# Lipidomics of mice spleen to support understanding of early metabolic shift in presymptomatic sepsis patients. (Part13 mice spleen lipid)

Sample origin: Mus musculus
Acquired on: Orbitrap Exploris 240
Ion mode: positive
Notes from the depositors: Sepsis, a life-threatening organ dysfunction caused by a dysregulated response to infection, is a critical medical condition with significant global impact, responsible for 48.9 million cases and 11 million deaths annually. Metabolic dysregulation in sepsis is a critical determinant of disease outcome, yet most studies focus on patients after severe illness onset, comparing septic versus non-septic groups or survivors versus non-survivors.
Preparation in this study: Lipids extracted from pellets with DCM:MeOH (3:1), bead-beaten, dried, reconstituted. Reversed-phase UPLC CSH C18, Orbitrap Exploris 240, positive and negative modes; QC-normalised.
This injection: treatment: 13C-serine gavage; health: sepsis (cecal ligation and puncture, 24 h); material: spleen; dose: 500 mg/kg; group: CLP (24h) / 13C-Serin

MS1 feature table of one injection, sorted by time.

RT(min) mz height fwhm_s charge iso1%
6.59 749.258 4.6e5 9 - -
6.60 792.577 6.5e5 5 1 57
6.60 468.389 3.0e5 10 - -
6.61 570.547 3.8e6 6 1 38
6.61 742.562 2.9e6 5 1 32
6.61 798.528 2.2e6 6 1 50
6.61 738.507 8.9e5 6 1 40
6.61 741.561 4.5e5 10 - -
6.61 810.530 3.5e5 9 - -
6.61 801.539 3.1e5 5 - -
6.62 912.197 3.6e6 22 1 82
6.62 794.570 2.8e6 8 1 50
6.62 227.450 1.5e6 5 - -
6.62 836.544 9.5e5 7 1 59
6.62 812.545 7.6e5 8 1 46
6.62 778.535 4.5e5 6 - -
6.62 780.510 3.7e5 6 - -
6.62 775.549 3.5e5 14 1 69
6.62 897.586 3.1e5 5 - -
6.62 512.416 2.8e5 55 - -
6.63 569.541 3.5e5 5 - -
6.63 722.512 3.4e5 5 - -
6.63 776.521 3.4e5 8 - -
6.64 730.538 2.1e6 8 1 50
6.64 718.537 5.8e5 8 1 49
6.64 746.513 4.7e5 8 1 52
6.64 786.529 3.7e5 7 - -
6.64 842.591 3.2e5 7 1 69
6.64 718.581 3.1e5 5 - -
6.65 370.355 1.2e6 7 - -
6.65 752.522 3.9e5 7 1 71
6.65 769.554 3.5e5 11 - -
6.66 858.600 1.3e6 7 1 62
6.66 706.539 9.8e5 6 1 44
6.66 824.544 5.9e5 6 1 75
6.66 714.506 4.7e5 8 1 35
6.67 659.491 5.0e5 7 2 83
6.67 331.248 3.6e5 10 - -
6.67 422.762 3.5e5 5 2 71
6.67 774.545 3.2e5 10 - -
6.67 391.778 3.2e5 5 2 36
6.67 282.905 2.9e5 53 - -
6.67 629.195 2.8e5 41 - -
6.67 785.580 2.8e5 8 - -
6.69 371.264 2.7e6 4 2 46
6.69 762.507 2.3e6 6 1 49
6.69 904.591 1.4e6 7 1 62
6.69 716.559 9.6e5 6 1 49
6.69 986.217 5.6e5 7 1 98
6.69 371.241 5.1e5 15 1 22
6.69 798.567 4.0e5 6 - -
6.69 742.041 2.9e5 3 - -
6.70 379.014 5.4e5 5 - -
6.70 513.843 5.1e5 5 - -
6.71 722.548 1.9e6 3 2 90
6.71 780.554 1.2e6 7 1 43
6.71 1001.269 1.0e6 6 1 73
6.71 1000.268 9.2e5 7 - -
6.71 730.031 7.8e5 3 1 41
6.71 696.497 7.2e5 6 1 48
6.71 788.526 4.3e5 13 1 53
6.71 887.565 3.1e5 5 1 68
6.72 1074.334 2.8e5 4 - -
6.73 1406.142 9.2e5 4 1 104
6.74 787.527 8.0e5 7 - -
6.74 841.526 4.0e5 5 1 57
6.74 651.535 3.8e5 5 1 43
6.75 928.591 3.0e6 5 1 58
6.75 911.565 4.8e5 5 1 68
6.76 741.527 1.3e6 8 1 42
6.77 836.199 3.2e6 7 1 79
6.77 892.257 7.1e5 6 1 84
6.77 520.225 6.5e5 7 1 50
6.77 801.161 5.7e5 8 1 65
6.77 878.243 3.4e5 5 - -
6.78 864.230 1.3e6 6 1 80
6.78 806.647 4.8e5 9 - -
6.78 893.192 3.3e5 5 1 81
6.80 640.231 2.1e6 6 1 57
6.80 740.522 1.4e6 10 - -
6.80 844.525 1.1e6 8 1 48
6.80 890.524 4.9e5 8 1 48
6.80 879.240 3.4e5 6 1 75
6.80 864.624 3.2e5 6 1 73
6.80 896.540 2.7e5 8 1 65
6.81 790.576 7.4e5 8 1 52
6.83 917.148 3.0e5 10 - -
6.83 422.762 3.0e5 5 2 42
6.85 910.218 1.0e6 17 1 79
6.86 770.570 6.3e5 11 1 53
6.87 772.528 2.1e6 7 1 54
6.87 940.228 1.9e6 10 1 86
6.87 968.260 1.3e6 9 1 96
6.87 954.244 7.5e5 8 1 75
6.87 933.127 4.4e5 9 1 73
6.87 957.243 3.1e5 9 - -
6.88 728.521 7.5e5 10 1 48
6.88 918.150 2.9e5 12 1 92
6.92 1164.138 4.3e5 7 1 97
6.96 760.201 1.1e6 7 1 73
6.96 812.544 5.5e5 9 1 49
6.96 680.481 3.3e5 7 1 45
6.96 788.233 3.2e5 6 - -
6.99 1000.269 3.9e5 11 1 101
7.01 986.216 1.2e6 12 1 96
7.01 737.641 3.3e5 7 - -
7.01 1014.248 3.0e5 12 1 82
7.02 1042.279 5.4e5 10 1 96
7.02 790.538 3.7e5 7 1 47
7.02 1075.288 2.9e5 13 1 86
7.04 854.569 5.9e5 9 1 55
7.05 858.526 9.0e5 9 1 69
7.06 896.473 3.1e5 8 1 44
7.07 686.219 2.3e6 9 1 64
7.07 874.491 5.8e5 8 1 53
7.07 736.513 3.9e5 9 1 46
7.09 729.590 8.9e5 7 1 45
7.12 526.483 7.3e5 7 1 53
7.12 599.572 4.7e5 7 1 54
7.13 548.465 3.8e5 6 1 44
7.13 389.397 3.3e5 68 - -
7.15 816.506 3.2e5 10 - -
7.16 730.244 2.7e5 9 - -
7.17 786.311 1.9e6 7 1 76
7.17 745.191 1.0e6 7 - -
7.17 746.189 9.4e5 8 - -
7.17 771.274 6.5e5 6 - -
7.17 445.120 5.6e5 10 1 41
7.17 684.204 3.5e5 8 1 43
7.18 667.177 3.1e6 6 1 61
7.18 765.192 8.7e5 7 1 74
7.18 429.089 7.4e5 6 - -
7.18 355.070 7.1e5 7 - -
7.18 785.285 6.7e5 7 - -
7.18 766.573 5.7e5 11 - -
7.18 359.029 5.2e5 8 - -
7.18 749.216 4.0e5 7 - -
7.18 430.089 4.0e5 5 - -
7.18 758.277 3.9e5 7 1 77
7.18 356.070 3.1e5 3 - -
7.18 651.145 3.1e5 7 1 49
7.19 800.322 2.3e6 7 1 76
7.19 790.248 1.8e6 7 1 74
7.20 816.265 4.8e5 8 - -
7.20 299.062 4.7e5 8 - -
7.20 818.276 4.0e5 9 - -
7.21 817.266 4.4e5 5 - -
7.21 941.231 3.2e5 5 1 75
7.22 836.199 1.2e6 8 1 81
7.22 968.261 6.1e5 5 1 87
7.22 864.232 5.8e5 7 1 70
7.22 913.201 4.8e5 7 - -
7.22 628.194 3.7e5 59 - -
7.22 940.231 3.3e5 7 - -
7.23 926.514 8.4e5 8 - -
7.23 892.260 3.5e5 5 1 75
7.23 556.442 2.9e5 2 - -
7.23 519.138 2.7e5 5 - -
7.24 909.545 2.4e6 8 1 56
7.24 738.508 7.0e5 7 1 46
7.24 910.219 5.2e5 7 3 261
7.24 818.603 4.8e5 9 - -
7.24 371.240 4.4e5 7 - -
7.24 454.462 4.3e5 6 - -
7.24 931.530 4.2e5 5 - -
7.24 884.614 3.9e5 5 1 57
7.25 932.623 8.1e5 9 1 45
7.25 912.204 6.1e5 7 - -
7.25 914.200 4.6e5 8 - -
7.25 993.498 3.9e5 5 - -
7.25 236.168 3.0e5 4 - -
7.27 742.577 6.2e5 16 - -
7.28 925.515 1.4e6 7 - -
7.28 911.220 5.3e5 6 3 100
7.28 960.650 3.7e5 3 - -
7.30 762.531 1.1e6 11 1 48
7.30 854.536 3.2e5 5 - -
7.32 754.536 2.5e6 17 1 50
7.32 786.505 1.1e6 7 1 38
7.32 806.059 5.7e5 6 - -
7.32 837.609 3.3e5 11 - -
7.33 793.557 1.1e6 7 2 110
7.33 862.290 9.8e5 7 - -
7.33 783.450 8.7e5 7 - -
7.33 841.623 7.8e5 10 1 54
7.33 823.533 6.8e5 5 - -
7.33 855.661 5.8e5 8 1 82
7.33 840.625 5.2e5 13 - -
7.33 1000.267 4.9e5 9 1 98
7.33 765.481 4.4e5 7 - -
7.33 792.520 4.1e5 5 - -
7.33 734.518 3.5e5 15 - -
7.34 930.609 1.4e6 10 1 73
7.34 801.545 1.3e6 7 2 110
7.34 872.538 1.2e6 6 1 47
7.34 203.086 1.2e6 9 - -
7.34 1184.333 6.5e5 5 2 198
7.34 1218.326 5.8e5 7 2 177
7.34 1192.325 5.5e5 5 2 143
7.34 227.449 3.2e5 11 - -
